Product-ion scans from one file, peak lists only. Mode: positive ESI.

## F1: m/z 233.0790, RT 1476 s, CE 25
56.9649; 18
84.9601; 36
100.9915; 9
102.9705; 8
116.9721; 7
119.0019; 28
139.9882; 10
145.0173; 12
150.9361; 6
151.0325; 10
163.0282; 48
164.9960; 6
168.9468; 9
175.1316; 16
176.9008; 7
189.0437; 22
194.9116; 31
195.9090; 6
203.0113; 7
206.9115; 7
207.0542; 29
209.9788; 6
212.9217; 12
215.0886; 6
223.9048; 6
224.9226; 6
230.0705; 6
233.0801; 100

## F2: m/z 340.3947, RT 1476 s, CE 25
75.0260; 2
80.9481; 13
89.9114; 2
91.0573; 2
93.0366; 3
95.0856; 2
178.2286; 9
216.2488; 2
223.0884; 1
226.0616; 2
239.9818; 2
250.8458; 2
252.8473; 3
261.9658; 3
275.8646; 2
276.8258; 4
277.0959; 4
293.8351; 2
293.8756; 2
294.8368; 16
295.0185; 2
296.0675; 3
299.9444; 2
312.8476; 9
335.8643; 2
340.3943; 100

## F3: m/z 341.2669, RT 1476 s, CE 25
69.9113; 1
80.9477; 2
122.0575; 1
135.0027; 2
136.0479; 1
144.9500; 1
149.9120; 2
161.9035; 1
173.0782; 4
204.1113; 1
228.9981; 5
263.1833; 1
263.7246; 1
271.9304; 3
273.9461; 2
299.9266; 3
311.6826; 1
323.6612; 1
341.2662; 100

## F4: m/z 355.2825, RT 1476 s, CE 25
80.9478; 2
82.9448; 2
90.9767; 1
184.8887; 2
228.9981; 26
287.9554; 1
290.8900; 2
308.9002; 9
308.9381; 3
331.9156; 1
355.2822; 100

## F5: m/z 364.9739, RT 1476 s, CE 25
80.9478; 7
90.9765; 5
228.9982; 100

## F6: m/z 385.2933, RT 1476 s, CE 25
80.9477; 6
82.9448; 2
90.9765; 7
169.1767; 2
169.9404; 2
173.0785; 2
180.8651; 2
184.8886; 8
196.1117; 2
207.0163; 4
228.9977; 6
230.9930; 3
242.8474; 3
298.9120; 5
306.0012; 2
337.3298; 2
361.9638; 2
385.2924; 100

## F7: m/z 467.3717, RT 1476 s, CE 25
62.9877; 1
71.9790; 2
89.0596; 1
168.8518; 2
181.0281; 2
380.7919; 2
394.9814; 2
400.1290; 2
421.8362; 2
439.8447; 2
467.3716; 100

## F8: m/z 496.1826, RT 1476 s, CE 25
203.0708; 100
320.1500; 12

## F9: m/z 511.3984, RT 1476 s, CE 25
70.0167; 1
80.9479; 4
90.9768; 2
100.0647; 1
125.0490; 1
125.1397; 1
137.9537; 1
177.1519; 2
178.2252; 3
222.2143; 1
292.3163; 2
300.1543; 2
305.9293; 2
410.2664; 1
416.3794; 2
419.8816; 1
483.5009; 2
500.9995; 1
511.3980; 100

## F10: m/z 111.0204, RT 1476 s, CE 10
78.9992; 1
88.0045; 5
97.0098; 24
100.0112; 8
104.0176; 1
106.0151; 2
108.0391; 1
109.0197; 2
111.0204; 100

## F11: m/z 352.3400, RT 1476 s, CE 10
60.9991; 2
67.9433; 2
74.0360; 2
97.9490; 2
112.0058; 2
114.0661; 6
178.2254; 5
185.1333; 2
216.9229; 4
217.9190; 2
224.0296; 2
225.2374; 1
242.1723; 2
282.8936; 3
284.8149; 5
310.8182; 12
310.8747; 4
311.1555; 2
311.3138; 3
311.8167; 11
311.9113; 4
328.8283; 8
328.8862; 7
329.3237; 17
329.8278; 4
329.8829; 2
329.9213; 8
352.3397; 100

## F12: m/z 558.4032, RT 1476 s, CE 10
178.2266; 6
450.2743; 13
458.7875; 97
459.2893; 27
558.4025; 100

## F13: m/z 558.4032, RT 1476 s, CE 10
450.2744; 9
458.7876; 100
459.2897; 51
459.7899; 12
550.3896; 4
558.4021; 91

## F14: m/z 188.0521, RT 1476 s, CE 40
64.9275; 6
88.0214; 4
93.0571; 39
106.0647; 6
123.9635; 15
146.9792; 2
170.0418; 5
188.0523; 100

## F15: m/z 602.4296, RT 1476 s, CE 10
68.8884; 2
101.1295; 5
109.9898; 3
133.0859; 6
154.1748; 5
177.1128; 5
365.1941; 5
379.2330; 4
493.0032; 5
502.8134; 61
503.3160; 39
503.8159; 10
524.3049; 4
577.5186; 4
602.4284; 100

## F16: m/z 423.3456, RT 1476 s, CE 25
53.9241; 2
58.0707; 2
58.9684; 1
63.0176; 2
80.9480; 3
90.9768; 2
121.9075; 1
170.1360; 2
178.9921; 2
196.1711; 2
200.0102; 2
205.8921; 2
216.7505; 1
233.8895; 3
251.8993; 7
269.9103; 5
411.1297; 2
423.3451; 100

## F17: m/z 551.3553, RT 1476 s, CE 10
550.4923; 1
550.6285; 8
551.3553; 100
551.5023; 3
551.6311; 3

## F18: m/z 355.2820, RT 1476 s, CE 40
57.0397; 2
80.9480; 10
82.9448; 4
90.9766; 5
142.9383; 3
184.8886; 6
184.9711; 2
198.9875; 3
202.9819; 3
228.9981; 46
229.9953; 7
246.8994; 3
272.8784; 2
290.8893; 5
308.9000; 18
309.9002; 5
326.9106; 2
355.2819; 100

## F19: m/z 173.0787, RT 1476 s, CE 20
131.9301; 1
149.9407; 2
173.0787; 100

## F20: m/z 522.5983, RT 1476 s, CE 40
53.0787; 2
78.0530; 3
80.9478; 7
82.9450; 4
84.9369; 3
87.1160; 2
90.9768; 6
187.9799; 3
214.7849; 2
247.8925; 3
336.2784; 2
382.2654; 3
383.0184; 3
422.9498; 4
428.4496; 3
430.0631; 3
460.1282; 3
522.5981; 100

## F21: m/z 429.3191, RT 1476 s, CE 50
55.9546; 5
80.9478; 16
82.9449; 9
90.9766; 8
113.0573; 6
121.0534; 3
130.9679; 5
149.9298; 5
152.8514; 5
158.0300; 7
184.8888; 14
187.0101; 4
218.0546; 5
228.9979; 6
261.1313; 9
348.3819; 5
359.0595; 5
376.4448; 5
429.3188; 100

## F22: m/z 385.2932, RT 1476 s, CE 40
80.9477; 6
87.9883; 2
90.9766; 7
96.9217; 3
173.0782; 3
184.8891; 15
197.0444; 2
204.0054; 3
228.9982; 3
229.0355; 3
230.9941; 4
271.3159; 3
297.9478; 3
356.1502; 1
382.8542; 3
385.2924; 100

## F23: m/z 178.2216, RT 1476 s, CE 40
68.0495; 52
70.0652; 100
73.0286; 57
78.9637; 42
80.0494; 74
87.9368; 34
88.0215; 66
91.0541; 45
95.8986; 57
96.8962; 87
109.0761; 46
118.9672; 69
136.0869; 97
156.9700; 46
169.8301; 38

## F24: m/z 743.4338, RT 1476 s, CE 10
742.4805; 1
743.4334; 100

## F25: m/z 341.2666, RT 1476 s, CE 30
63.9458; 1
75.0258; 1
80.9479; 2
93.0365; 2
107.9670; 1
108.9463; 1
118.1594; 1
137.0000; 1
138.8779; 1
173.0784; 2
202.9833; 1
228.9981; 2
265.1125; 1
271.9305; 4
273.9466; 1
283.8090; 1
289.9420; 2
302.2884; 1
303.2007; 1
333.0983; 1
341.2664; 100

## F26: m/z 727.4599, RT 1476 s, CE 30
89.0582; 1
184.0723; 1
727.4598; 100

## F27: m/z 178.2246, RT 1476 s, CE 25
55.9338; 27
55.9446; 5
89.0592; 7
96.9371; 6
96.9605; 5
109.9689; 18
110.9765; 4
111.9679; 10
112.9664; 7
114.9478; 7
114.9712; 100
119.0852; 19
121.0280; 4
127.9795; 55
129.9786; 7
132.9585; 28
136.1117; 4
137.9225; 5
137.9638; 5
137.9873; 21
145.9902; 43
150.0660; 5
150.9956; 12
155.9332; 17
155.9746; 46
169.0063; 7
172.9931; 5

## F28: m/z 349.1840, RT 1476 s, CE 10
195.1230; 1
349.1839; 100

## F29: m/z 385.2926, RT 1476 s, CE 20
385.1805; 1
385.2926; 100

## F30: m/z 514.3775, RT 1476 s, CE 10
406.2483; 17
414.7616; 100
415.2633; 34
514.3770; 51

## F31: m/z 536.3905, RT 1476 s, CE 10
428.2614; 11
436.7748; 100
437.2764; 33
536.3897; 71

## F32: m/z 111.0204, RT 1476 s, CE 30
57.9350; 4
78.9992; 6
88.0044; 100
97.0097; 25
98.9616; 8
100.0112; 5
111.0204; 6

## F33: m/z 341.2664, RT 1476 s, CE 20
341.2664; 100

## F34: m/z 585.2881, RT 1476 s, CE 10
315.1794; 1
342.3080; 1
371.2270; 2
441.3207; 6
442.3235; 1
567.4603; 1
585.2881; 100

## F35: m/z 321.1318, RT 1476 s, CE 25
80.9480; 1
84.9599; 1
146.9822; 1
184.8604; 1
184.8894; 12
189.0440; 4
207.0546; 4
233.0701; 16
251.0809; 2
256.8453; 19
257.8437; 9
274.8557; 16
275.8542; 7
277.0963; 19
279.8615; 2
297.8731; 2
303.1423; 2
321.1321; 100

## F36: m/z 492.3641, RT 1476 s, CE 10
384.2353; 22
384.7372; 6
392.7486; 100
393.2503; 32
492.3636; 36

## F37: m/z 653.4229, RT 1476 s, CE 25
653.4239; 100

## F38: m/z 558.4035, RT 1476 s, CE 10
450.2752; 11
458.7880; 100
459.2898; 36
558.4029; 94

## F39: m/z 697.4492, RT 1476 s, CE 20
697.4504; 100

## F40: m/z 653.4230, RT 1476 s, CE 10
652.5372; 1
653.4239; 100
653.5515; 1

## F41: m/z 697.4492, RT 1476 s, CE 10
697.4502; 100

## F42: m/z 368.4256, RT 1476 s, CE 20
90.9767; 1
220.9347; 1
368.4255; 100

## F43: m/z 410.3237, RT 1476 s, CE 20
80.9477; 1
90.9767; 1
216.9226; 1
220.9344; 1
410.3242; 100

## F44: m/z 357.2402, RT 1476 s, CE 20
80.9478; 3
90.9767; 5
115.9641; 9
168.9198; 1
178.2263; 1
220.9345; 8
288.9219; 5
289.9378; 1
310.8999; 5
333.8249; 5
334.8235; 3
357.2402; 100

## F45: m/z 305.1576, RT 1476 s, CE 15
305.1573; 100

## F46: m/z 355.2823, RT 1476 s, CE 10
218.9197; 4
226.9514; 2
228.9983; 19
286.8369; 1
286.9554; 2
287.9552; 1
308.9374; 3
313.9056; 2
331.9161; 8
332.9167; 1
355.2822; 100

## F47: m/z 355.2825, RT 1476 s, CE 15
218.9196; 4
226.9513; 2
228.9982; 36
230.0004; 2
286.9560; 4
287.9547; 4
308.9004; 4
308.9370; 5
313.9060; 3
331.9161; 10
332.9167; 2
355.2822; 100

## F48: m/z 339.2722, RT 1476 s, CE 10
80.9479; 1
190.9018; 2
274.8646; 4
292.8372; 2
292.8751; 1
297.8425; 1
297.8805; 4
297.9433; 2
298.7934; 1
298.8604; 1
298.8786; 3
315.8526; 2
315.8910; 1
315.9541; 1
316.8034; 1
321.2609; 1
339.2715; 100

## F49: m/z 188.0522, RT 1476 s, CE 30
64.9275; 1
88.0214; 3
93.0570; 11
106.0646; 2
123.9636; 11
146.9792; 3
170.0418; 1
188.0523; 100

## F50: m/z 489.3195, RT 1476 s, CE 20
489.3189; 100

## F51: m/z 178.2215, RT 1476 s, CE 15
88.0216; 40
113.9636; 17
127.9798; 16
132.1018; 23
136.9252; 20
137.9229; 71
137.9642; 33
154.9357; 76
155.9334; 100
155.9748; 92

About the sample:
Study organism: Homo sapiens
Study: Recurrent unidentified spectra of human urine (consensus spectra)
